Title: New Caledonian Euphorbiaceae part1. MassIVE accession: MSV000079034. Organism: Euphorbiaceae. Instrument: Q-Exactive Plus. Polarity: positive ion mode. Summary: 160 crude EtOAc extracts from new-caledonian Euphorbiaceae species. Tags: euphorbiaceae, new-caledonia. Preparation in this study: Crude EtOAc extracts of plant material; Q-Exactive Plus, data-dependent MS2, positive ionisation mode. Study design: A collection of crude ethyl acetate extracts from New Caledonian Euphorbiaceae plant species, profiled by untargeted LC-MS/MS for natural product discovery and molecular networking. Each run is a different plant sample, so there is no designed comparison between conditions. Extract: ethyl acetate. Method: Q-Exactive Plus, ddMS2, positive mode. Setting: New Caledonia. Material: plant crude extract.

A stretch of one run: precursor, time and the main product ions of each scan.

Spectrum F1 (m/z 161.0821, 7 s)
<54.0345, 59>
<67.0295, 55>
<68.0501, 393>
<69.0453, 103>
<79.0295, 109>
<92.0498, 94>
<93.0451, 610>
<94.0404, 35>
<95.0608, 219>
<96.0448, 249>
<108.0561, 35>
<111.0561, 86>
<119.0604, 219>
<120.0558, 838>
<121.0639, 248>
<134.0711, 228>
<161.0822, 1000>

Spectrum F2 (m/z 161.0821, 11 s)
<54.0344, 137>
<68.0501, 366>
<69.0452, 105>
<79.0294, 135>
<92.0497, 48>
<93.0451, 713>
<95.0607, 197>
<96.0446, 272>
<108.0559, 55>
<110.0602, 38>
<119.0604, 281>
<120.0558, 889>
<121.0640, 259>
<134.0714, 212>
<161.0821, 1000>

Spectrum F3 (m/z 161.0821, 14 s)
<54.0345, 130>
<67.0300, 48>
<68.0501, 277>
<69.0451, 36>
<79.0296, 139>
<92.0498, 37>
<93.0451, 550>
<95.0607, 112>
<96.0448, 202>
<108.0560, 35>
<110.0599, 32>
<119.0605, 185>
<120.0558, 785>
<121.0641, 240>
<134.0713, 210>
<161.0821, 1000>

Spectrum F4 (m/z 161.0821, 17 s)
<54.0344, 145>
<64.0609, 361>
<67.0296, 42>
<68.0500, 413>
<69.0455, 45>
<79.0295, 137>
<92.0495, 63>
<93.0451, 636>
<95.0607, 203>
<96.0447, 267>
<105.0454, 39>
<107.0607, 36>
<111.0557, 55>
<119.0605, 163>
<120.0558, 835>
<121.0635, 277>
<134.0714, 150>
<161.0821, 1000>

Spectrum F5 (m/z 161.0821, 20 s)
<54.0344, 111>
<67.0296, 83>
<68.0501, 362>
<69.0452, 76>
<79.0295, 118>
<92.0498, 114>
<93.0452, 677>
<95.0608, 227>
<96.0447, 214>
<107.0609, 39>
<108.0558, 45>
<111.0555, 67>
<119.0607, 186>
<120.0558, 760>
<121.0634, 296>
<134.0713, 110>
<161.0822, 1000>

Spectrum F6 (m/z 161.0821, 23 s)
<54.0345, 115>
<67.0297, 60>
<68.0501, 370>
<69.0453, 51>
<79.0296, 145>
<80.0500, 42>
<92.0498, 56>
<93.0451, 630>
<95.0608, 156>
<96.0446, 239>
<105.0449, 34>
<108.0558, 39>
<119.0603, 212>
<120.0558, 795>
<121.0634, 269>
<134.0714, 214>
<161.0821, 1000>

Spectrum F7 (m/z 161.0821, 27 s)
<54.0345, 67>
<67.0297, 61>
<68.0501, 328>
<69.0452, 76>
<79.0294, 68>
<92.0500, 50>
<93.0453, 541>
<95.0608, 178>
<96.0447, 210>
<105.0451, 35>
<108.0558, 48>
<111.0553, 55>
<119.0605, 166>
<120.0558, 808>
<121.0640, 302>
<134.0715, 214>
<161.0822, 1000>

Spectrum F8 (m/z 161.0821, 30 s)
<54.0345, 135>
<66.0342, 37>
<67.0296, 40>
<68.0500, 389>
<69.0451, 37>
<79.0295, 146>
<92.0497, 52>
<93.0451, 776>
<95.0606, 217>
<96.0446, 233>
<107.0607, 51>
<108.0559, 53>
<111.0550, 49>
<119.0605, 164>
<120.0557, 829>
<121.0637, 271>
<134.0715, 220>
<161.0822, 1000>

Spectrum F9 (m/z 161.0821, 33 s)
<54.0345, 52>
<66.0345, 33>
<67.0295, 36>
<68.0501, 350>
<69.0452, 43>
<79.0294, 126>
<92.0500, 99>
<93.0451, 502>
<95.0606, 171>
<96.0448, 224>
<108.0558, 35>
<111.0555, 52>
<119.0608, 186>
<120.0558, 787>
<121.0638, 255>
<134.0712, 158>
<136.0507, 32>
<161.0821, 1000>

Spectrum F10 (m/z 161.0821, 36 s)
<54.0345, 151>
<67.0297, 53>
<68.0501, 432>
<79.0296, 170>
<92.0501, 51>
<93.0450, 703>
<95.0606, 181>
<96.0449, 234>
<107.0609, 43>
<108.0559, 46>
<111.0555, 61>
<119.0605, 171>
<120.0558, 806>
<121.0636, 319>
<134.0712, 198>
<136.0500, 35>
<161.0822, 1000>

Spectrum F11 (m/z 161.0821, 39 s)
<51.0444, 27>
<54.0345, 155>
<67.0298, 34>
<68.0501, 268>
<69.0451, 54>
<78.0344, 30>
<79.0296, 99>
<92.0500, 47>
<93.0451, 660>
<94.0402, 32>
<95.0608, 218>
<96.0447, 189>
<108.0558, 54>
<119.0605, 158>
<120.0558, 656>
<121.0636, 244>
<134.0714, 132>
<161.0822, 1000>

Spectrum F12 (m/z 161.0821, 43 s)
<54.0345, 80>
<57.0454, 35>
<67.0295, 39>
<68.0501, 373>
<69.0452, 58>
<79.0293, 63>
<92.0494, 49>
<93.0452, 599>
<95.0610, 233>
<96.0447, 241>
<107.0605, 66>
<108.0559, 37>
<111.0555, 77>
<119.0603, 159>
<120.0559, 760>
<121.0635, 210>
<134.0712, 200>
<161.0822, 1000>

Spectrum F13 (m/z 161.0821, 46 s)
<54.0345, 110>
<67.0297, 123>
<68.0501, 400>
<69.0454, 36>
<79.0295, 100>
<92.0499, 55>
<93.0451, 661>
<95.0607, 163>
<96.0448, 218>
<107.0606, 42>
<111.0558, 111>
<119.0603, 237>
<120.0558, 775>
<121.0638, 275>
<134.0711, 115>
<161.0821, 1000>

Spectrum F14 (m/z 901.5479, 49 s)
<69.0705, 63>
<473.1938, 47>
<499.2129, 232>
<500.2222, 43>
<501.2357, 42>
<517.2238, 241>
<518.2291, 59>
<527.2071, 49>
<529.2232, 259>
<530.2285, 41>
<535.2325, 53>
<545.2182, 1000>
<546.2213, 198>
<555.2025, 85>
<563.2274, 52>
<573.2128, 288>
<574.2163, 52>
<605.2394, 130>

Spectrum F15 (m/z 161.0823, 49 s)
<54.0345, 64>
<67.0297, 65>
<68.0500, 214>
<79.0295, 192>
<80.0373, 64>
<92.0499, 55>
<93.0451, 384>
<95.0608, 98>
<96.0448, 114>
<105.0700, 66>
<107.0605, 52>
<119.0606, 108>
<119.0857, 50>
<120.0557, 650>
<121.0637, 488>
<134.0712, 261>
<135.0665, 50>
<161.0821, 1000>

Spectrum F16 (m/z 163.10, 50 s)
<71.9407, 92>
<72.9375, 257>
<84.9600, 168>
<90.9479, 138>
<112.9668, 179>
<113.9636, 1000>
<131.9740, 311>

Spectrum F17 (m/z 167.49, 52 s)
<61.0113, 180>
<62.0191, 75>
<62.9906, 146>
<71.9299, 98>
<72.9377, 91>
<78.0140, 303>
<79.0218, 534>
<89.9403, 64>
<90.9481, 151>
<114.9863, 92>
<115.9843, 83>
<116.9095, 181>
<117.9597, 70>
<134.9198, 1000>
<134.9561, 127>
<150.9510, 172>
<152.9303, 277>
<157.0110, 193>

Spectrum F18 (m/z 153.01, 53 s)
<61.0113, 281>
<63.0071, 250>
<71.9299, 131>
<72.9377, 169>
<79.0217, 517>
<90.9481, 97>
<101.0137, 400>
<109.0111, 673>
<111.9686, 187>
<114.0030, 97>
<118.0162, 126>
<122.9422, 196>
<123.0084, 1000>
<130.9665, 105>
<137.9272, 114>
<141.0160, 167>
<148.9769, 125>
<150.9510, 135>

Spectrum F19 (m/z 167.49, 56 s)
<61.0113, 222>
<62.0192, 53>
<62.9906, 148>
<71.9299, 110>
<72.9376, 99>
<78.0139, 249>
<79.0217, 512>
<89.9403, 55>
<90.9481, 166>
<114.9862, 79>
<116.9094, 164>
<134.9198, 1000>
<134.9560, 109>
<139.0002, 58>
<141.0160, 54>
<150.9510, 141>
<152.9303, 261>
<157.0109, 278>

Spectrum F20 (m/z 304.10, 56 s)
<61.0112, 75>
<62.0191, 270>
<64.0149, 170>
<71.0496, 18>
<71.9300, 22>
<72.9378, 24>
<108.8812, 17>
<185.0415, 130>
<204.9942, 18>
<223.0084, 19>
<226.9333, 32>
<243.0841, 170>
<245.0619, 28>
<304.1001, 1000>

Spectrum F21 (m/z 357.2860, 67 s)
<96.0811, 141>
<113.1074, 47>
<114.0915, 912>
<131.1178, 322>
<209.1647, 242>
<226.1908, 81>
<227.1752, 1000>
<228.1793, 48>
<244.2017, 533>
<322.2492, 112>
<339.2745, 138>
<340.2589, 391>
<357.2859, 503>

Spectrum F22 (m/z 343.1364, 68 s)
<64.3116, 146>
<64.3154, 152>
<66.1856, 23>
<73.4434, 27>
<79.0218, 42>
<104.6131, 24>
<105.5223, 24>
<112.7789, 24>
<230.5227, 25>
<248.1756, 25>
<343.1358, 1000>

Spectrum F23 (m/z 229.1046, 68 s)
<61.0114, 364>
<88.0760, 42>
<114.0919, 34>
<115.0366, 697>
<134.8600, 30>
<137.0577, 34>
<150.9510, 374>
<167.9838, 31>
<168.9613, 145>
<198.9178, 41>
<229.1047, 1000>

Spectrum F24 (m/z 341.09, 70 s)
<84.0448, 114>
<150.9514, 73>
<179.0338, 1000>
<224.8967, 57>

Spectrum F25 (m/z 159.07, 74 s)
<55.9351, 875>
<72.9376, 142>
<73.9454, 88>
<88.9688, 152>
<89.9403, 62>
<90.9480, 200>
<97.0078, 85>
<106.9922, 157>
<107.9506, 159>
<113.9638, 94>
<114.9716, 117>
<117.9350, 59>
<125.0025, 222>
<125.9610, 115>
<128.9507, 1000>
<135.9453, 512>
<146.9612, 356>
<153.9557, 205>

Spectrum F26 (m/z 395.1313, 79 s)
<185.0423, 187>
<217.0492, 41>
<232.0703, 1000>
<233.0771, 310>
<395.1332, 279>

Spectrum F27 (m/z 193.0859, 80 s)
<61.0113, 117>
<88.9527, 71>
<103.9219, 49>
<105.0701, 636>
<115.0542, 107>
<116.9297, 76>
<133.0647, 1000>
<134.9399, 45>
<143.0602, 67>
<161.0595, 988>
<162.0632, 56>
<193.0861, 122>

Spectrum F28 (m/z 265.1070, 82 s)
<55.0186, 740>
<69.0341, 483>
<79.0548, 584>
<81.0340, 728>
<91.0546, 410>
<93.0702, 480>
<105.0701, 427>
<107.0495, 417>
<111.0444, 367>
<121.0649, 380>
<133.0649, 375>
<135.0803, 366>
<145.0648, 339>
<147.0804, 347>
<151.0753, 1000>
<159.0806, 356>
<163.0751, 484>
<265.1069, 541>

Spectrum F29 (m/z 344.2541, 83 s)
<89.0600, 60>
<96.0813, 68>
<114.0916, 1000>
<131.1179, 185>
<227.1753, 367>
<228.1594, 130>
<244.2017, 153>
<326.2439, 162>
<327.2266, 121>

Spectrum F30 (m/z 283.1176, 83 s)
<55.0186, 283>
<69.0341, 438>
<79.0548, 592>
<81.0340, 427>
<85.0288, 312>
<91.0546, 403>
<93.0703, 1000>
<95.0495, 233>
<97.0290, 246>
<99.0443, 261>
<109.0289, 244>
<111.0442, 245>
<121.0649, 453>
<127.0390, 203>
<133.0647, 201>
<135.0805, 217>
<139.0754, 470>
<283.1170, 211>

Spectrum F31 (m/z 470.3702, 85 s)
<96.0812, 243>
<113.1077, 51>
<114.0915, 1000>
<131.1178, 181>
<209.1646, 411>
<226.1914, 172>
<227.1752, 882>
<228.1594, 109>
<244.2018, 420>
<322.2490, 305>
<339.2753, 118>
<340.2589, 312>
<357.2857, 442>
<358.2899, 70>
<435.3356, 52>
<452.3588, 173>
<453.3436, 229>
<470.3702, 431>

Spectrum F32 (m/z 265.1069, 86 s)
<55.0185, 697>
<69.0341, 408>
<79.0547, 616>
<81.0339, 815>
<91.0546, 466>
<93.0703, 529>
<105.0702, 388>
<109.0286, 475>
<121.0650, 365>
<133.0648, 464>
<135.0805, 348>
<145.0644, 336>
<151.0753, 1000>
<159.0806, 351>
<163.0753, 547>
<175.0750, 435>
<187.0755, 413>
<265.1070, 525>

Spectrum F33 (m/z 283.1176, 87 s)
<55.0186, 317>
<69.0341, 402>
<79.0547, 652>
<81.0340, 406>
<85.0290, 228>
<91.0546, 428>
<93.0703, 1000>
<95.0495, 207>
<97.0288, 335>
<99.0444, 321>
<109.0286, 257>
<111.0443, 265>
<121.0651, 606>
<127.0393, 231>
<135.0805, 247>
<139.0754, 352>
<163.0751, 234>
<283.1172, 216>

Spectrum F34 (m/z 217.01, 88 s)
<55.0185, 48>
<61.0113, 114>
<121.0651, 105>
<139.0004, 64>
<157.0110, 1000>
<189.0913, 62>

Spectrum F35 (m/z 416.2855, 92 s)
<65.0271, 205>
<89.0600, 1000>
<133.0857, 335>

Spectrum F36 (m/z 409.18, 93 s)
<63.9753, 107>
<92.9886, 6>
<203.0522, 16>
<229.1180, 9>
<279.8221, 8>
<409.1830, 1000>

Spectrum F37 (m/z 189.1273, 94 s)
<69.0341, 55>
<79.0216, 57>
<84.0448, 110>
<105.0701, 90>
<119.0857, 154>
<133.1014, 54>
<143.0852, 53>
<144.9471, 93>
<145.1012, 258>
<147.0801, 87>
<147.1165, 234>
<156.0934, 324>
<159.1167, 155>
<171.1167, 802>
<174.1038, 80>
<189.1273, 1000>

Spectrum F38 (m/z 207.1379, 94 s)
<81.0704, 58>
<85.0289, 1000>
<105.0701, 65>
<107.0859, 62>
<109.1014, 200>
<119.0859, 82>
<121.1012, 117>
<123.1169, 830>
<125.0597, 130>
<145.1013, 60>
<147.0805, 51>
<147.1170, 146>
<149.0961, 190>
<151.0754, 73>
<165.1274, 48>
<184.9692, 124>
<189.1274, 134>
<207.1380, 290>

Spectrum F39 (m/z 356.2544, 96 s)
<85.0653, 96>
<96.0811, 74>
<113.0599, 85>
<114.0915, 1000>
<131.1178, 114>
<190.1227, 42>
<208.1331, 167>
<227.1752, 139>
<244.2021, 52>

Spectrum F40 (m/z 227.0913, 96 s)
<73.0289, 418>
<114.0914, 86>
<123.0441, 99>
<140.0467, 433>
<155.0701, 362>
<158.9964, 43>
<167.0036, 126>
<167.0701, 93>
<168.1382, 40>
<181.0493, 1000>
<203.9388, 41>
<209.0806, 177>

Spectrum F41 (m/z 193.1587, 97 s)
<55.0549, 176>
<67.0549, 87>
<69.0705, 175>
<81.0704, 362>
<83.0496, 1000>
<93.0703, 93>
<95.0859, 199>
<107.0858, 141>
<109.0650, 94>
<109.1014, 197>
<119.0857, 139>
<121.1013, 88>
<123.0806, 107>
<133.1012, 184>
<135.1168, 190>
<137.0961, 154>
<175.1480, 215>
<193.1586, 260>

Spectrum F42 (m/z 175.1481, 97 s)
<55.0549, 48>
<69.0704, 130>
<81.0704, 143>
<83.0861, 31>
<91.0547, 38>
<93.0701, 43>
<95.0859, 105>
<105.0702, 192>
<107.0858, 59>
<119.0856, 591>
<132.9580, 32>
<133.1011, 731>
<134.1045, 36>
<147.1167, 124>
<175.1480, 1000>

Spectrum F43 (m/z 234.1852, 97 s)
<69.0704, 56>
<81.0702, 17>
<83.0496, 137>
<95.0857, 28>
<96.0812, 242>
<108.0809, 61>
<114.0915, 24>
<136.1119, 93>
<137.0961, 107>
<150.1275, 20>
<160.1120, 137>
<178.1225, 290>
<179.1257, 17>
<216.1751, 16>
<234.1851, 1000>

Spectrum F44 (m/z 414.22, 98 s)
<203.0524, 80>
<322.3954, 48>
<414.2173, 1000>

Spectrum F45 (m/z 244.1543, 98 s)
<85.0652, 695>
<113.0599, 420>
<114.0915, 1000>
<132.1019, 166>

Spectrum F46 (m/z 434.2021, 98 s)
<57.0342, 63>
<63.9531, 69>
<63.9569, 57>
<71.0497, 750>
<75.0445, 61>
<83.0496, 79>
<85.0289, 1000>
<91.0546, 184>
<97.0287, 53>
<111.0443, 41>
<129.0546, 330>
<147.0649, 61>

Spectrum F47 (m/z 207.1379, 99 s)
<67.0548, 155>
<85.0652, 125>
<95.0859, 1000>
<105.0702, 127>
<107.0858, 222>
<119.0856, 284>
<121.1013, 169>
<123.0805, 899>
<123.1168, 105>
<133.1010, 69>
<147.0805, 66>
<147.1166, 169>
<149.0960, 421>
<161.1322, 259>
<165.1274, 126>
<184.9691, 73>
<189.1271, 207>
<207.1377, 229>

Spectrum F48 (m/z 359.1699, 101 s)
<69.0341, 127>
<85.0289, 504>
<93.0707, 52>
<97.0287, 128>
<107.0857, 196>
<127.0387, 147>
<133.1010, 161>
<135.1167, 486>
<161.0962, 242>
<179.1064, 997>
<197.1172, 1000>

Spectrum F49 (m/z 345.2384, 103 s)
<96.0812, 75>
<114.0915, 1000>
<132.1018, 130>
<137.0597, 51>
<227.0524, 41>
<227.1755, 85>
<228.1592, 652>
<245.1860, 130>
<285.0942, 82>
<327.2279, 222>

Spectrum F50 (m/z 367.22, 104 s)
<55.9350, 16>
<64.0391, 34>
<64.0426, 166>
<141.9719, 17>
<184.9899, 22>
<192.9931, 14>
<211.0051, 299>
<229.0151, 106>
<259.0040, 27>
<313.0097, 13>
<349.2086, 14>
<367.2202, 1000>

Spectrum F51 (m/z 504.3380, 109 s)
<89.0601, 1000>
<133.0857, 269>

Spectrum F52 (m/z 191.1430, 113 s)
<61.0113, 37>
<69.0341, 63>
<83.0496, 52>
<95.0859, 29>
<107.0858, 137>
<121.0648, 30>
<121.1013, 108>
<131.0858, 43>
<133.1011, 86>
<135.0805, 62>
<135.1170, 27>
<145.1012, 26>
<147.1167, 43>
<149.0958, 33>
<149.1324, 52>
<150.9512, 38>
<173.1324, 124>
<191.1429, 1000>

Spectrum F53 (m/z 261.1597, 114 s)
<60.0814, 305>
<65.8864, 85>
<160.0756, 1000>
<192.9622, 123>
<202.0861, 687>

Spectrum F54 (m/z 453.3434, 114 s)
<69.0705, 42>
<96.0811, 355>
<113.1075, 126>
<114.0914, 933>
<208.1800, 52>
<209.1647, 1000>
<210.1683, 85>
<226.1913, 367>
<227.1760, 123>
<228.1592, 371>
<321.2636, 44>
<322.2485, 868>
<323.2522, 43>
<339.2763, 135>
<340.2597, 99>
<435.3329, 558>
<436.3361, 51>
<453.3428, 566>

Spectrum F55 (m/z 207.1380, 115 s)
<81.0703, 78>
<85.0288, 1000>
<105.0700, 44>
<107.0857, 69>
<109.1013, 197>
<119.0859, 69>
<121.1014, 112>
<123.1169, 812>
<124.1202, 49>
<125.0597, 129>
<147.0803, 63>
<147.1166, 146>
<149.0960, 236>
<151.0752, 91>
<165.1270, 50>
<184.9691, 92>
<189.1271, 143>
<207.1378, 339>

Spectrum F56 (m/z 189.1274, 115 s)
<69.0339, 60>
<84.0448, 52>
<105.0701, 79>
<119.0857, 144>
<144.9470, 63>
<145.1010, 198>
<147.0805, 95>
<147.1168, 287>
<156.0933, 295>
<159.1167, 141>
<171.1166, 801>
<172.1201, 56>
<174.1036, 97>
<189.1273, 1000>

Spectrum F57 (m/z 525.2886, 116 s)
<64.0436, 206>
<183.9713, 15>
<193.2105, 19>
<311.0202, 17>
<525.2883, 1000>

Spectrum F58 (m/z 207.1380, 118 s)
<67.0548, 196>
<85.0288, 390>
<85.0652, 175>
<95.0859, 1000>
<105.0700, 183>
<107.0858, 317>
<119.0858, 335>
<121.1013, 218>
<123.0804, 938>
<123.1168, 337>
<147.1169, 313>
<149.0959, 554>
<151.0751, 156>
<161.1326, 348>
<165.1272, 165>
<184.9689, 407>
<189.1269, 416>
<207.1378, 461>

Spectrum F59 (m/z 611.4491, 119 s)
<114.0915, 1000>
<209.1650, 100>
<226.1906, 54>
<227.1753, 240>
<228.1592, 180>
<244.2010, 91>
<303.0495, 70>
<322.2480, 65>
<340.2594, 105>
<341.2440, 105>
<357.2872, 115>

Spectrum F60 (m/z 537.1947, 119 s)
<63.9749, 119>
<63.9788, 81>
<168.0255, 13>
<211.9414, 13>
<247.9816, 15>
<249.1723, 12>
<323.1110, 14>
<341.1207, 22>
<364.7207, 12>
<382.7633, 13>
<399.3296, 13>
<453.1344, 52>
<507.1827, 137>
<537.1939, 1000>
